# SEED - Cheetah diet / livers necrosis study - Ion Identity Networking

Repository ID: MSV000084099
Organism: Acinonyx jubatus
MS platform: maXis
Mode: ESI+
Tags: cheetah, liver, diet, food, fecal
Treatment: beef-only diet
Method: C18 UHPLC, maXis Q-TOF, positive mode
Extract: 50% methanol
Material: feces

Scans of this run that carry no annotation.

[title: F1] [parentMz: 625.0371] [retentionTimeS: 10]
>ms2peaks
623.032 18
622.029 100
540.007 12
477.990 4
$$$$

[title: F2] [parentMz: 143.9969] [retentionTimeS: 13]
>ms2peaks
117.041 5
102.969 11
86.965 10
84.960 100
84.081 23
$$$$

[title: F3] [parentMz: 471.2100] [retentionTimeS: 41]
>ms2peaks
322.141 11
294.144 11
224.076 13
223.071 100
213.086 6
209.090 7
196.082 8
195.077 59
189.067 7
166.051 4
132.064 15
128.052 6
122.061 12
$$$$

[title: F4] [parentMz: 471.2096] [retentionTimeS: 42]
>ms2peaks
322.140 7
294.143 14
224.078 10
223.072 100
209.093 7
196.079 7
195.077 78
174.058 8
133.075 4
132.065 18
122.059 8
$$$$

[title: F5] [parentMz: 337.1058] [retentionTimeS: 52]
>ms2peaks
323.104 10
201.068 5
189.070 100
174.059 5
164.072 4
163.088 9
160.043 28
143.064 6
133.030 5
128.052 8
126.037 5
114.037 9
107.050 27
$$$$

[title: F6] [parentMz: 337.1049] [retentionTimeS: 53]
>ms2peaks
323.105 12
305.096 6
201.068 5
191.082 5
189.069 100
174.058 5
163.086 11
160.043 27
143.063 9
128.053 7
126.037 6
122.060 9
114.038 13
107.049 33
$$$$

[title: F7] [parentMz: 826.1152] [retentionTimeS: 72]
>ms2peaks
623.033 17
622.031 100
205.097 16
189.074 8
188.071 38
$$$$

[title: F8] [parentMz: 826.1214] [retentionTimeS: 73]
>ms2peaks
623.030 16
622.027 100
205.096 26
188.070 31
138.055 5
$$$$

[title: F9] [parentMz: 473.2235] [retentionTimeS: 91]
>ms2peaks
322.137 12
295.144 6
294.144 14
241.083 5
224.072 13
223.071 100
213.087 7
195.078 46
177.065 5
116.070 12
$$$$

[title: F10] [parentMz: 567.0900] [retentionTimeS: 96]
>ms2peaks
470.111 12
349.083 41
311.071 26
294.043 19
293.111 8
293.060 20
283.073 10
213.123 19
190.052 9
162.055 16
161.045 9
160.043 100
160.006 9
116.074 7
$$$$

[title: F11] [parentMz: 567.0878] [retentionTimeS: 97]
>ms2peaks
470.108 8
350.089 6
349.083 32
332.052 8
311.069 28
294.042 19
293.060 11
217.030 7
213.121 11
190.051 7
162.055 12
161.046 6
160.043 100
114.036 7
$$$$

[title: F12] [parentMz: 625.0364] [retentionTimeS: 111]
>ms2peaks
623.032 18
622.029 100
540.006 12
477.990 5
$$$$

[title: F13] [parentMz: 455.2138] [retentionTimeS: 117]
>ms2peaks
322.141 5
224.078 11
223.072 100
196.078 6
195.076 70
120.043 5
116.070 15
$$$$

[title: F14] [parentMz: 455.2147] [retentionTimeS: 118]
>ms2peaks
322.139 7
294.146 10
232.146 4
225.075 4
224.075 13
223.071 100
196.079 9
195.077 75
116.071 14
$$$$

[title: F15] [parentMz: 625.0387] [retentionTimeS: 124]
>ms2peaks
623.032 18
622.029 100
540.006 10
477.990 4
$$$$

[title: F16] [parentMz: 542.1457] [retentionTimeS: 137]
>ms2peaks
207.077 14
162.038 5
161.045 10
160.043 100
114.037 12
113.035 13
$$$$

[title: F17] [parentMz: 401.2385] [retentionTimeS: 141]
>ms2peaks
229.153 8
215.137 6
188.149 5
188.109 6
187.145 73
187.108 100
173.129 5
147.081 6
143.116 11
141.102 5
116.072 6
114.038 7
86.097 6
70.065 16
$$$$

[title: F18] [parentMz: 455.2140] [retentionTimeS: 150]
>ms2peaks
322.140 10
294.145 10
224.074 15
223.072 100
196.080 7
195.077 66
116.071 15
$$$$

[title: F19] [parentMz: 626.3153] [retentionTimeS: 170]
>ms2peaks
624.035 31
623.033 100
622.025 5
541.008 10
244.130 4
$$$$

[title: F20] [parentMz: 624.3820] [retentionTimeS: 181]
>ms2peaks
622.029 100
540.007 11
$$$$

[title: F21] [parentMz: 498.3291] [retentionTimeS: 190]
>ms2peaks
214.165 5
213.160 47
188.112 8
187.108 100
186.169 6
185.166 49
86.096 9
70.066 5
$$$$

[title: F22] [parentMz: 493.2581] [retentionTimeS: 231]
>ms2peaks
493.254 12
490.337 4
393.210 5
375.192 12
371.220 13
370.264 4
368.254 5
215.138 5
207.137 6
187.145 4
160.043 5
144.934 7
142.939 100
126.022 10
$$$$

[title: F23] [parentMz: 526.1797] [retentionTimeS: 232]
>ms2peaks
505.164 12
504.165 26
503.162 100
486.158 13
485.153 59
442.991 7
424.982 7
423.206 6
405.196 8
388.966 6
387.188 11
361.017 6
342.991 6
271.062 9
$$$$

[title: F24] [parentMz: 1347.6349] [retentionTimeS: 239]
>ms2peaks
1025.537 6
1024.530 12
1023.528 18
514.275 13
513.271 29
512.269 100
496.262 6
495.261 14
494.259 53
478.255 9
477.251 12
476.247 54
351.231 7
333.219 6
$$$$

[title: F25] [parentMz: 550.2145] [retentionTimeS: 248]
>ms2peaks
550.215 100
534.241 5
533.210 2
532.204 11
518.253 1
514.195 2
498.225 2
460.253 1
426.130 1
410.242 3
409.237 6
209.133 2
148.004 7
126.021 2
$$$$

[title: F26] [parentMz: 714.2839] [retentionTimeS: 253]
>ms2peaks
714.284 100
700.323 1
699.316 2
698.320 6
573.303 1
554.232 1
553.234 2
552.233 8
537.269 1
536.267 3
534.220 1
522.230 1
411.254 2
204.087 1
$$$$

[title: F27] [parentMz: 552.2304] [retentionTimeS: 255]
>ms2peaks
552.231 100
537.271 2
536.263 6
535.225 3
534.221 10
518.255 8
516.211 2
500.246 9
478.266 3
429.263 2
411.252 3
253.196 2
148.005 10
126.022 3
$$$$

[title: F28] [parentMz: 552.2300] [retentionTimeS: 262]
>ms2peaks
552.232 100
538.240 4
537.242 12
536.237 38
534.222 5
519.230 5
518.227 10
501.225 2
500.214 6
126.022 2
$$$$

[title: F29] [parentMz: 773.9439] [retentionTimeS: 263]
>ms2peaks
516.300 4
499.292 4
498.289 14
481.282 8
480.279 28
464.269 9
463.271 31
462.268 100
338.257 7
337.253 23
319.243 6
$$$$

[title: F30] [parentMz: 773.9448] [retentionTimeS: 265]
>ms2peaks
499.292 4
498.289 13
481.282 8
480.279 26
464.269 10
463.271 30
462.268 100
338.257 7
337.253 25
319.243 6
$$$$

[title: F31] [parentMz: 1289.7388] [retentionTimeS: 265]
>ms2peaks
1033.595 15
1032.594 30
1031.591 54
517.303 10
516.300 32
500.291 6
499.293 20
498.289 65
481.282 21
480.279 71
464.269 9
463.272 29
462.268 100
337.253 8
$$$$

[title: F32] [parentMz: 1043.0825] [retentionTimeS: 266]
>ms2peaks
1032.592 10
1031.589 21
539.284 24
538.282 77
520.272 14
516.299 21
499.293 13
498.289 44
481.282 16
480.279 54
464.271 9
463.271 27
462.268 100
337.254 13
$$$$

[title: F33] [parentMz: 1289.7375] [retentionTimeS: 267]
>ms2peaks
1033.594 15
1032.594 31
1031.590 50
517.303 10
516.299 32
499.292 21
498.289 67
482.280 6
481.282 22
480.279 72
464.269 9
463.272 31
462.268 100
337.253 9
$$$$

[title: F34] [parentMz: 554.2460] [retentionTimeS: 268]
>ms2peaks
554.246 100
538.240 1
537.238 3
536.236 11
519.234 1
518.227 2
500.217 1
$$$$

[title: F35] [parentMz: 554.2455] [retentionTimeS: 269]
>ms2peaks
554.246 100
538.238 1
537.239 3
536.236 12
519.230 1
518.224 3
500.218 2
$$$$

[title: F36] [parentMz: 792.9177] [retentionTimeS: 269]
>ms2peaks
554.246 12
538.281 15
518.225 12
501.218 10
500.215 34
498.288 8
481.281 8
480.277 22
464.269 9
463.271 31
462.268 100
338.258 8
337.254 29
319.241 8
$$$$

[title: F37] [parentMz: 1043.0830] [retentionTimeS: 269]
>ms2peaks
1032.595 10
1031.589 19
539.285 23
538.282 81
520.270 14
516.299 20
499.292 12
498.289 43
481.282 15
480.279 53
464.270 8
463.271 29
462.268 100
337.253 13
$$$$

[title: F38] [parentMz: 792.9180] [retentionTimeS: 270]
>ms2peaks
554.248 13
538.282 14
518.226 11
501.219 11
500.216 34
498.288 7
481.283 8
480.279 18
464.269 8
463.272 30
462.268 100
338.256 8
337.254 33
319.245 7
$$$$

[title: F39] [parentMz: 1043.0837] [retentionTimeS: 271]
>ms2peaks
1032.596 11
1031.593 21
539.286 27
538.282 84
520.271 14
516.300 21
499.293 12
498.289 44
481.281 17
480.279 55
464.270 10
463.272 29
462.268 100
337.252 13
$$$$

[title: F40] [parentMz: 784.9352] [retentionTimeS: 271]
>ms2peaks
539.285 22
538.282 75
520.272 30
502.262 21
498.288 10
484.251 13
481.282 9
480.278 25
464.272 11
463.271 29
462.268 100
413.268 16
395.255 11
337.254 30
$$$$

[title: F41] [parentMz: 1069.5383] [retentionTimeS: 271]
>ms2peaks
1052.529 48
1051.531 79
1034.518 44
1033.517 80
1015.509 37
997.497 28
979.485 28
962.478 36
961.477 61
554.247 89
518.229 32
501.219 28
500.214 100
462.267 44
$$$$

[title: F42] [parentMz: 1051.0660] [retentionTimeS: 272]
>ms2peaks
1033.522 10
1031.594 12
539.285 25
538.281 100
520.269 19
516.299 18
499.292 11
498.288 39
481.283 16
480.278 52
464.272 9
463.272 35
462.268 100
337.253 12
$$$$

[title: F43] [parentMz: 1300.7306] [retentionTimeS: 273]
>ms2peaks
1055.575 14
1054.576 28
1053.573 38
1032.594 35
1031.593 54
539.285 32
538.282 100
516.300 36
499.293 20
498.290 71
481.283 23
480.279 74
463.272 32
462.269 100
$$$$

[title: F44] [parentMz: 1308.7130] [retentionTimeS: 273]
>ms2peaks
1069.539 17
1053.571 25
1051.531 20
1032.598 23
1031.591 42
539.284 17
538.280 62
516.297 38
499.293 17
498.290 68
481.280 21
480.280 68
463.271 35
462.269 100
$$$$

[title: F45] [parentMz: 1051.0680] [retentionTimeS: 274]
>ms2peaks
1031.588 8
539.284 23
538.282 100
520.270 18
516.301 13
502.262 9
499.294 7
498.289 25
481.280 8
480.279 31
463.272 18
462.268 64
413.268 8
337.255 8
$$$$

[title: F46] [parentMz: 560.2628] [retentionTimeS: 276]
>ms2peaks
560.262 100
558.242 21
557.252 19
524.244 11
507.231 6
506.234 11
500.232 11
434.289 12
375.216 11
337.252 14
290.209 5
148.005 22
126.020 5
95.085 5
$$$$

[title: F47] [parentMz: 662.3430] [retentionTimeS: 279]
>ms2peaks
481.282 5
480.278 22
464.267 8
463.271 33
462.268 100
338.259 4
337.254 18
319.242 6
208.064 7
126.022 9
$$$$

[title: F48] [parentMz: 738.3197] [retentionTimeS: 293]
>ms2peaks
738.320 100
736.303 1
722.335 1
618.276 1
578.274 3
577.272 6
576.269 17
561.306 2
560.302 6
559.260 1
558.260 3
543.302 1
542.289 3
148.003 1
$$$$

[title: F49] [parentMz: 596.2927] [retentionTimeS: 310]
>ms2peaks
596.293 100
594.279 9
579.288 3
578.281 7
544.309 1
534.222 3
516.211 2
434.337 1
433.333 5
415.315 2
397.311 3
379.300 2
269.193 1
148.005 2
$$$$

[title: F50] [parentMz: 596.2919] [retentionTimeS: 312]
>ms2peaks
596.292 100
594.277 61
579.281 2
578.282 9
576.271 6
$$$$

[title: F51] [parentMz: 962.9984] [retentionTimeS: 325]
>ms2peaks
508.130 29
507.131 100
$$$$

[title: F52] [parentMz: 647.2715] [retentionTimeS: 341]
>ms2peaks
647.272 47
515.230 4
444.184 6
443.180 15
441.165 17
327.136 13
301.121 12
300.143 28
299.139 100
286.131 6
285.122 7
255.115 11
205.098 5
190.087 5
$$$$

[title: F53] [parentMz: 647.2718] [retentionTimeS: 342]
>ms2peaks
647.271 42
443.180 12
441.167 13
329.149 6
327.134 10
301.121 9
300.143 16
299.140 100
286.133 8
285.124 5
255.113 11
205.097 7
190.086 5
115.040 5
$$$$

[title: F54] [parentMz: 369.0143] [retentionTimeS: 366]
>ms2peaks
313.237 18
311.224 5
211.207 7
144.101 5
99.044 7
85.028 100
$$$$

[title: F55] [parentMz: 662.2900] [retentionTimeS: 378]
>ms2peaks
662.288 17
457.198 14
456.186 5
455.181 17
427.184 4
341.150 7
315.133 8
314.159 21
313.155 100
300.147 4
255.113 10
190.087 5
$$$$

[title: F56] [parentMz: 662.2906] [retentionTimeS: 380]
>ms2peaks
662.289 15
457.197 13
456.185 5
455.183 13
427.189 4
341.150 10
329.149 4
315.134 8
314.159 23
313.155 100
300.147 7
299.139 4
255.113 12
205.098 5
$$$$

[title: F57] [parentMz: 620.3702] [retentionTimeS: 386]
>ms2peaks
558.016 33
541.008 14
540.007 100
478.991 5
477.990 39
475.994 21
457.983 8
455.987 17
415.973 14
413.980 12
393.971 24
351.960 8
331.954 10
289.945 8
$$$$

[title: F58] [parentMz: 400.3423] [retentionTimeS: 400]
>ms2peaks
400.345 92
384.199 46
311.295 46
301.206 58
283.264 62
283.193 45
115.963 40
85.029 100
$$$$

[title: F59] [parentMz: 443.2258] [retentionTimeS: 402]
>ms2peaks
439.230 7
438.226 13
422.214 4
421.211 18
420.208 100
404.204 5
403.203 14
402.199 51
$$$$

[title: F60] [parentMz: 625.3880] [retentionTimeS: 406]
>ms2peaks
623.033 27
622.029 100
558.018 4
540.006 12
477.990 4
$$$$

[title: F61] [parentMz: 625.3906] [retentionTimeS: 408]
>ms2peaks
623.032 26
622.029 100
558.016 4
540.006 13
477.988 5
$$$$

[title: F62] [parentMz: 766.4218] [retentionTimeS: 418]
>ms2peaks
763.566 15
463.279 32
462.266 100
338.257 34
337.252 63
319.237 35
251.130 27
209.128 14
159.115 17
133.084 20
89.061 13
$$$$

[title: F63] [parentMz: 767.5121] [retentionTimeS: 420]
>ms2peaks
767.514 100
462.262 6
$$$$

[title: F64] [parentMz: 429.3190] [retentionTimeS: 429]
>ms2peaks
429.317 100
371.179 5
324.326 13
311.294 12
115.038 15
85.030 7
$$$$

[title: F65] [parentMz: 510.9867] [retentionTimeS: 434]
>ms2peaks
508.344 5
429.321 17
327.976 5
159.044 10
158.041 100
142.020 6
141.015 52
$$$$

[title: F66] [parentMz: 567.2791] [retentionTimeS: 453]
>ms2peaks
567.282 100
566.393 5
$$$$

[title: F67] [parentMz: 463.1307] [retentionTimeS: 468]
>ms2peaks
355.069 13
301.059 12
300.062 25
299.061 100
285.010 17
282.053 13
281.052 60
267.000 12
226.044 18
225.043 90
224.066 15
223.065 61
207.032 33
149.044 10
$$$$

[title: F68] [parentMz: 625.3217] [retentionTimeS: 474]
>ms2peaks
623.031 29
622.028 100
558.017 4
540.007 13
477.991 5
$$$$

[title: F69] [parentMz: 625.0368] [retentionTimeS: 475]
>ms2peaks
623.032 17
622.029 100
558.018 4
540.006 12
477.990 5
$$$$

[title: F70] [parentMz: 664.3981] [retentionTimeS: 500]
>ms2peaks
388.320 35
351.087 11
350.086 17
349.085 100
311.296 8
275.067 17
249.089 52
232.066 19
217.062 73
200.039 32
189.066 12
184.893 8
160.045 8
122.059 49
$$$$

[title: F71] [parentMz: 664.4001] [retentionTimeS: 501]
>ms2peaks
388.320 16
351.086 7
350.086 18
349.086 100
311.295 19
303.078 8
275.067 32
257.056 9
249.090 32
232.061 20
222.079 7
217.064 56
200.038 33
122.060 60
$$$$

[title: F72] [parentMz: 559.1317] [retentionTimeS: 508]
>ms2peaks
559.130 100
358.068 3
357.069 10
356.070 3
355.070 3
301.058 5
299.064 4
287.010 3
283.047 3
282.054 3
227.042 2
225.063 4
224.064 3
223.063 8
$$$$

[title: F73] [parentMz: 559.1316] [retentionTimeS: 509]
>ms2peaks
559.131 100
357.069 5
356.072 2
355.068 2
301.059 5
300.061 2
299.061 2
287.004 3
285.008 4
283.050 4
227.041 3
225.045 4
224.064 3
223.066 4
$$$$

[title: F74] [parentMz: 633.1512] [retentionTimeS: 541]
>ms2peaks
633.151 100
373.100 3
372.103 3
358.074 3
357.071 6
356.071 6
355.070 3
301.058 3
299.068 5
287.008 3
285.012 3
283.051 3
225.060 3
223.064 3
$$$$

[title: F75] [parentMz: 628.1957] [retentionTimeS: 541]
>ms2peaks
371.100 24
359.027 18
357.065 22
356.070 37
355.070 100
341.019 11
300.063 11
299.062 33
285.009 25
281.051 22
266.999 16
225.043 14
224.063 10
223.064 42
$$$$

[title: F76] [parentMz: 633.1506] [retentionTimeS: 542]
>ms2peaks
633.149 100
373.099 3
358.067 3
357.067 13
356.070 5
355.069 6
301.062 5
299.063 3
287.008 4
285.010 4
227.039 3
225.046 4
224.066 3
223.064 7
$$$$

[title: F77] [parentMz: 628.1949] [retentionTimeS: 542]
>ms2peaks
429.089 8
371.102 18
359.029 16
357.068 15
356.071 35
355.071 100
341.020 10
299.063 33
285.011 25
281.052 18
266.999 15
225.044 18
224.065 11
223.064 45
$$$$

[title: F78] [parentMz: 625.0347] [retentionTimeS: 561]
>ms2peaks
623.032 17
622.029 100
540.007 11
$$$$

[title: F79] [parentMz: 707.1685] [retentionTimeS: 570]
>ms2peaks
707.168 100
431.089 4
373.098 2
361.026 3
357.069 7
356.070 4
355.071 5
342.018 2
301.060 2
300.062 2
299.066 3
285.015 2
225.047 2
223.064 4
$$$$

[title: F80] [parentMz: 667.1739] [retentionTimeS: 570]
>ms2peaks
429.088 30
361.026 19
360.028 32
359.029 100
355.071 36
342.019 28
341.019 62
312.298 24
311.296 59
285.010 30
239.096 18
225.043 26
167.056 22
73.046 19
$$$$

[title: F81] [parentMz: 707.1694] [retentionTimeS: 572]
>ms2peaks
707.168 100
373.100 3
361.028 5
359.029 3
358.069 3
357.068 9
356.071 5
355.070 6
301.058 3
299.061 5
287.006 3
225.057 3
224.063 3
223.063 5
$$$$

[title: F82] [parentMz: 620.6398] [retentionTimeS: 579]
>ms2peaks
558.017 33
541.009 10
540.006 100
477.989 41
475.994 21
457.984 7
455.990 17
415.974 13
413.977 13
393.971 18
353.955 4
351.959 6
331.954 11
289.944 6
$$$$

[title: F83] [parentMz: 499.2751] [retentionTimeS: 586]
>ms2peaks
499.276 100
497.382 6
284.813 6
107.965 4
$$$$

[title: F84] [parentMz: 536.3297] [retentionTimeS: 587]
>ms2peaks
500.283 8
499.276 37
421.228 14
383.176 7
366.172 20
365.170 65
327.118 8
310.111 14
309.106 74
299.307 20
283.282 15
282.279 100
281.293 13
253.042 67
$$$$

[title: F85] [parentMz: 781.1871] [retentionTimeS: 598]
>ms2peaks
781.188 100
431.088 4
373.100 4
372.099 4
361.029 4
359.028 5
358.069 5
357.068 16
356.071 11
355.070 14
299.061 7
285.009 4
281.052 4
223.063 7
$$$$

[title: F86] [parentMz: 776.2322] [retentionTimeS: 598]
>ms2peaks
430.088 10
429.088 25
372.100 13
371.101 35
359.028 29
357.068 21
356.071 35
355.070 100
341.018 19
299.062 41
285.010 20
281.050 17
266.999 11
223.063 27
$$$$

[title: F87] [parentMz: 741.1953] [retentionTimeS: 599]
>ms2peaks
415.036 39
359.028 52
355.071 27
341.019 34
300.062 30
299.062 100
282.051 21
281.051 64
239.095 33
225.043 26
221.084 25
167.055 25
149.045 42
147.066 28
$$$$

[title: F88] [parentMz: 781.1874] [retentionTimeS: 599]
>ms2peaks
781.186 100
431.087 5
373.099 5
361.026 5
360.027 6
359.027 6
358.068 5
357.068 14
356.071 12
355.070 17
300.063 5
299.062 9
285.012 5
223.062 8
$$$$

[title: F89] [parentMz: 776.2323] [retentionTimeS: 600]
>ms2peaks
429.089 20
372.100 13
371.101 27
359.029 30
357.071 15
356.071 30
355.069 100
341.018 15
300.063 11
299.062 41
285.009 16
281.052 19
223.063 30
149.045 12
$$$$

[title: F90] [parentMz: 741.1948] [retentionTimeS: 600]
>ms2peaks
415.035 28
360.029 21
359.028 58
355.070 25
341.019 25
300.064 27
299.061 100
281.051 57
239.096 27
225.043 20
221.084 26
167.056 21
149.045 39
147.065 18
$$$$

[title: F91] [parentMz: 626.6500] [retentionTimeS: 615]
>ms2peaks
625.032 8
624.032 68
623.033 100
559.026 6
542.007 7
541.007 13
477.986 5
$$$$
